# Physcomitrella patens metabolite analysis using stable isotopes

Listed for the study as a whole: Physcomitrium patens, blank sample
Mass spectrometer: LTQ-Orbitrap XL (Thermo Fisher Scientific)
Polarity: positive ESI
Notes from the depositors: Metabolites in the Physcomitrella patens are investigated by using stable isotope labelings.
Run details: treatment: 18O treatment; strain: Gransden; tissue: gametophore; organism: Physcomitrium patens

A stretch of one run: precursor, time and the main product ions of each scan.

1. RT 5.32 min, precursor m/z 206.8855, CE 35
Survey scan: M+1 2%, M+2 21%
VERY STRONG (over 50%): 122.973

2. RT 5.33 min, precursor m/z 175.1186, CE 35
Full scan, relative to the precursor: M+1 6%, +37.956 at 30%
VERY STRONG (over 50%): 116.063, 157.184, 158.127 | STRONG (20 to 50%): 130.128 | MEDIUM (5 to 20%): 112.085 | WEAK (up to 5%): 140.180

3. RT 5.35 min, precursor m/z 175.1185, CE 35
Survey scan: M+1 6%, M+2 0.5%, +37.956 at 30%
VERY STRONG (over 50%): 116.126, 157.118, 158.095 | MEDIUM (5 to 20%): 112.139 | WEAK (up to 5%): 113.100, 140.157

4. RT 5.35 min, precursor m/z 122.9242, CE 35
VERY STRONG (over 50%): 67.072, 104.630, 107.486

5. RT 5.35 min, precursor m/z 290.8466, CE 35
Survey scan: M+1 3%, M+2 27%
VERY STRONG (over 50%): 206.812 | WEAK (up to 5%): 122.985

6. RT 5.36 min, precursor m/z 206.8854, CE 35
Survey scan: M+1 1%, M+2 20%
VERY STRONG (over 50%): 122.977

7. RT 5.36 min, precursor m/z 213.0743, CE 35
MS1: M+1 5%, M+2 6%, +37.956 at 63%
VERY STRONG (over 50%): 196.064 | MEDIUM (5 to 20%): 195.099

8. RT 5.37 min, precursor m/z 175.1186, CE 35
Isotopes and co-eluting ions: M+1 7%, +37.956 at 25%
VERY STRONG (over 50%): 116.088, 157.107, 158.143 | STRONG (20 to 50%): 130.107 | MEDIUM (5 to 20%): 112.143 | WEAK (up to 5%): 113.151, 114.141, 140.133

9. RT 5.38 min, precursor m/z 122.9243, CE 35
VERY STRONG (over 50%): 81.159, 113.913 | STRONG (20 to 50%): 57.124, 95.267

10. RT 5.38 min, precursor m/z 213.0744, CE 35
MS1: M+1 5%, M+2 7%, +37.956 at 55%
VERY STRONG (over 50%): 196.113 | MEDIUM (5 to 20%): 195.217

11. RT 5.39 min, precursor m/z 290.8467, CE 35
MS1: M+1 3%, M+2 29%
VERY STRONG (over 50%): 206.840 | WEAK (up to 5%): 123.004

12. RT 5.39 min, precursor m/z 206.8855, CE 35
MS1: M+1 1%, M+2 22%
VERY STRONG (over 50%): 123.086

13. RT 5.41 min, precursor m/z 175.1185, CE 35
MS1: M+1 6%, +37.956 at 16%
VERY STRONG (over 50%): 116.106, 157.131, 158.108 | STRONG (20 to 50%): 130.165 | MEDIUM (5 to 20%): 112.134, 159.200 | WEAK (up to 5%): 113.078, 140.112

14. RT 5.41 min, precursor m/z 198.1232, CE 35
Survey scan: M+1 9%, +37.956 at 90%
VERY STRONG (over 50%): 154.177 | MEDIUM (5 to 20%): 95.114 | WEAK (up to 5%): 60.212

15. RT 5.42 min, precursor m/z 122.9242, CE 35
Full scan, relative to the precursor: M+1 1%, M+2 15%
VERY STRONG (over 50%): 99.078, 114.051 | MEDIUM (5 to 20%): 88.123, 106.137, 112.153, 112.955

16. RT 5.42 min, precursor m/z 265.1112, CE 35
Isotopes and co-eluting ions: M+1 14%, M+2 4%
VERY STRONG (over 50%): 122.077, 144.070 | WEAK (up to 5%): 156.128

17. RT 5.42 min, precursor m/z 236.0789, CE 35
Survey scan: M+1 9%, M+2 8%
VERY STRONG (over 50%): 149.007, 191.994 | STRONG (20 to 50%): 177.126 | MEDIUM (5 to 20%): 123.162 | WEAK (up to 5%): 133.089, 179.199, 201.103, 202.200

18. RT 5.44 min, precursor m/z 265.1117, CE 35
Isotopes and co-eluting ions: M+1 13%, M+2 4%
VERY STRONG (over 50%): 122.136, 144.118 | WEAK (up to 5%): 123.096, 145.115, 156.056

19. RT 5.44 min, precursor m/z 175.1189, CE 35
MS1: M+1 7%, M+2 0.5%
VERY STRONG (over 50%): 116.089, 157.187, 158.105 | WEAK (up to 5%): 140.149

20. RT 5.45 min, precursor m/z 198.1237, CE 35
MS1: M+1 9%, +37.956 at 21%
VERY STRONG (over 50%): 139.098, 180.150 | MEDIUM (5 to 20%): 154.994, 156.986, 167.215, 177.167, 181.106 | WEAK (up to 5%): 95.940, 115.963, 161.105, 183.178

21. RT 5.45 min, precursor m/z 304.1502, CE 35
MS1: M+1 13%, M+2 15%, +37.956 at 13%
VERY STRONG (over 50%): 286.148 | WEAK (up to 5%): 185.177

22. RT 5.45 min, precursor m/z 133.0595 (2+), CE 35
VERY STRONG (over 50%): 123.119, 124.186, 144.113 | STRONG (20 to 50%): 81.119, 113.133, 122.074, 143.097, 235.191 | MEDIUM (5 to 20%): 112.177, 118.042 | WEAK (up to 5%): 65.125, 99.077, 100.138, 101.231, 103.225, 110.015, 125.140, 126.056, 145.137, 149.145, 236.237

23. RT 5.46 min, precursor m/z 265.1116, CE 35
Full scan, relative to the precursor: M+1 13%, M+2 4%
VERY STRONG (over 50%): 122.097 | STRONG (20 to 50%): 144.081 | WEAK (up to 5%): 81.071, 145.060, 156.037

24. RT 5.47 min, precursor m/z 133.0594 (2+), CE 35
VERY STRONG (over 50%): 123.129, 124.174, 144.084 | STRONG (20 to 50%): 81.128, 113.057, 122.078, 143.036, 235.092 | MEDIUM (5 to 20%): 112.073, 118.107 | WEAK (up to 5%): 99.118, 100.213, 101.438, 103.187, 110.233, 111.334, 125.116, 126.173, 145.100, 149.224, 194.231, 221.237, 236.155

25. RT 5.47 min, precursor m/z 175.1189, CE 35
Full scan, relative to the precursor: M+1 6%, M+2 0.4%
VERY STRONG (over 50%): 116.073, 157.162, 158.132 | STRONG (20 to 50%): 130.150 | MEDIUM (5 to 20%): 112.109 | WEAK (up to 5%): 72.088, 113.139, 114.136, 133.164, 140.182

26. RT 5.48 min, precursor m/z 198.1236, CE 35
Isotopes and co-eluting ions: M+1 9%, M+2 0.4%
VERY STRONG (over 50%): 154.197 | WEAK (up to 5%): 60.197, 95.148

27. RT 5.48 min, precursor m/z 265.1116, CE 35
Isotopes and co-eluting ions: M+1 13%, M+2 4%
VERY STRONG (over 50%): 122.142, 123.112 | STRONG (20 to 50%): 144.111, 145.159 | MEDIUM (5 to 20%): 156.053, 157.079 | WEAK (up to 5%): 110.127, 126.077, 127.013, 249.215

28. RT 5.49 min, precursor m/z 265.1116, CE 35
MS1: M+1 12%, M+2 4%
VERY STRONG (over 50%): 122.123, 144.087 | WEAK (up to 5%): 123.134, 145.123, 156.029

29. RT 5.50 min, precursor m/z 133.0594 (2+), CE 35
VERY STRONG (over 50%): 123.121, 124.214, 144.064 | STRONG (20 to 50%): 81.181, 113.139, 122.032, 143.024, 235.172 | MEDIUM (5 to 20%): 112.197, 118.202 | WEAK (up to 5%): 87.301, 99.150, 100.220, 103.153, 110.059, 111.072, 114.190, 117.547, 125.203, 126.229, 145.135, 149.180, 221.169, 236.220

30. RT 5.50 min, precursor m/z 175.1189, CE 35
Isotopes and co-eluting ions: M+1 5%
VERY STRONG (over 50%): 157.154, 158.149 | STRONG (20 to 50%): 130.155 | MEDIUM (5 to 20%): 112.151 | WEAK (up to 5%): 140.133

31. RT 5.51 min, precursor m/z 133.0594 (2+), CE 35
VERY STRONG (over 50%): 123.169, 124.224, 144.132 | STRONG (20 to 50%): 81.101, 113.150, 122.094, 143.067, 235.130 | MEDIUM (5 to 20%): 100.093, 112.281, 118.285, 145.182 | WEAK (up to 5%): 82.133, 87.225, 99.101, 101.380, 103.248, 110.210, 111.227, 114.167, 116.269, 125.252, 126.149, 127.148, 149.176, 221.250, 236.129

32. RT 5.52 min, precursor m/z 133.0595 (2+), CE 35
VERY STRONG (over 50%): 123.163, 124.161, 144.124 | STRONG (20 to 50%): 81.089, 112.933, 122.161, 143.083, 235.115 | MEDIUM (5 to 20%): 87.182, 118.222 | WEAK (up to 5%): 65.248, 99.114, 100.198, 101.025, 103.246, 110.192, 111.341, 114.077, 117.577, 125.503, 126.241, 145.139, 149.194, 236.185

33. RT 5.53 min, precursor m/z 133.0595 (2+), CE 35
VERY STRONG (over 50%): 123.125, 124.112, 144.079 | STRONG (20 to 50%): 81.084, 113.064, 122.107, 143.084, 235.251 | MEDIUM (5 to 20%): 87.171, 112.118, 118.166, 124.821, 145.141, 236.272 | WEAK (up to 5%): 82.134, 88.186, 99.019, 100.184, 101.324, 110.427, 114.200, 115.232, 115.974, 118.823, 126.127, 146.102, 149.116, 194.182

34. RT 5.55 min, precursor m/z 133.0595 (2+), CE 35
VERY STRONG (over 50%): 87.105, 123.105, 124.206, 144.105 | STRONG (20 to 50%): 81.139, 113.137, 122.199, 143.050, 235.106 | MEDIUM (5 to 20%): 112.173, 116.104, 118.174 | WEAK (up to 5%): 88.060, 99.093, 100.114, 101.158, 103.218, 110.146, 114.147, 125.131, 126.043, 145.190, 149.189, 236.191

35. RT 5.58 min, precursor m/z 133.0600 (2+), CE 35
VERY STRONG (over 50%): 87.061 | MEDIUM (5 to 20%): 116.095, 123.086, 124.161, 144.141 | WEAK (up to 5%): 81.173, 88.091, 113.056, 114.407, 115.213, 118.177, 122.131, 143.028, 235.225

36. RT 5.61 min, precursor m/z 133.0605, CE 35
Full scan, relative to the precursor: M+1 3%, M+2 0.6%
VERY STRONG (over 50%): 87.109 | MEDIUM (5 to 20%): 116.089 | WEAK (up to 5%): 81.092, 88.050, 114.972, 122.051, 123.160, 124.142

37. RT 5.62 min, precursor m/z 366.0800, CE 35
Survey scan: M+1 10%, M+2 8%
VERY STRONG (over 50%): 260.852 | STRONG (20 to 50%): 243.047 | MEDIUM (5 to 20%): 224.883 | WEAK (up to 5%): 203.958, 207.061, 268.109, 322.079, 348.132

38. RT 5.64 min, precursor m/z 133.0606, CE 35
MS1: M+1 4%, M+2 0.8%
VERY STRONG (over 50%): 87.107 | MEDIUM (5 to 20%): 88.095, 116.076

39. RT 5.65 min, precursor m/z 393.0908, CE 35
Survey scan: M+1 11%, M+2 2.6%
VERY STRONG (over 50%): 133.116 | MEDIUM (5 to 20%): 294.933, 374.159 | WEAK (up to 5%): 149.046, 173.191, 191.113, 192.199, 261.074, 294.313, 303.028, 321.198, 329.287, 375.060

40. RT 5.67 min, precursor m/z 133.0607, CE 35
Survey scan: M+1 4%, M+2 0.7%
VERY STRONG (over 50%): 87.091, 115.981 | STRONG (20 to 50%): 88.122

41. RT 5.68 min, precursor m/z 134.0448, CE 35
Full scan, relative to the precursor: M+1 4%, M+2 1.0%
VERY STRONG (over 50%): 115.982 | STRONG (20 to 50%): 88.083 | MEDIUM (5 to 20%): 87.075 | WEAK (up to 5%): 74.142

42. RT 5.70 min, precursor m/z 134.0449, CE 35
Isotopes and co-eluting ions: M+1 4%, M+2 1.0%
VERY STRONG (over 50%): 116.019 | STRONG (20 to 50%): 88.128 | WEAK (up to 5%): 74.126, 87.221

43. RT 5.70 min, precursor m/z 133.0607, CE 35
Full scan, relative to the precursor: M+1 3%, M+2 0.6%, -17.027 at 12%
VERY STRONG (over 50%): 87.109 | MEDIUM (5 to 20%): 116.113 | WEAK (up to 5%): 124.086

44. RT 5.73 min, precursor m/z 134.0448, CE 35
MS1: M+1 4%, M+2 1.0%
VERY STRONG (over 50%): 116.015 | STRONG (20 to 50%): 88.060 | WEAK (up to 5%): 74.094

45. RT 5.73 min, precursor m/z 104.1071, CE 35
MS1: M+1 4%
VERY STRONG (over 50%): 60.180 | WEAK (up to 5%): 58.211, 74.099, 86.083, 87.106

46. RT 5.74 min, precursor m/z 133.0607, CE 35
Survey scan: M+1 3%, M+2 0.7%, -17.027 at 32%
VERY STRONG (over 50%): 87.109 | MEDIUM (5 to 20%): 116.028 | WEAK (up to 5%): 88.102, 113.007, 114.840, 122.094, 124.114

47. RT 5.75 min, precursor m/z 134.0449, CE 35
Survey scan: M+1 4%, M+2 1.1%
VERY STRONG (over 50%): 115.995 | STRONG (20 to 50%): 88.084 | WEAK (up to 5%): 74.128

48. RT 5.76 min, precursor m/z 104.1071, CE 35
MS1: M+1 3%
VERY STRONG (over 50%): 60.205, 87.110 | STRONG (20 to 50%): 86.169 | WEAK (up to 5%): 56.146, 58.179, 87.725

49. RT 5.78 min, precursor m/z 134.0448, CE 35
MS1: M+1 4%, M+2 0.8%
VERY STRONG (over 50%): 116.004 | STRONG (20 to 50%): 88.063 | WEAK (up to 5%): 74.176

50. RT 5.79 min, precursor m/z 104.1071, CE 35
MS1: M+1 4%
VERY STRONG (over 50%): 87.124 | STRONG (20 to 50%): 86.193 | MEDIUM (5 to 20%): 60.276

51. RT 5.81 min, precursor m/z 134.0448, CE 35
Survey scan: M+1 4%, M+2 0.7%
VERY STRONG (over 50%): 116.016 | STRONG (20 to 50%): 88.105 | WEAK (up to 5%): 74.161
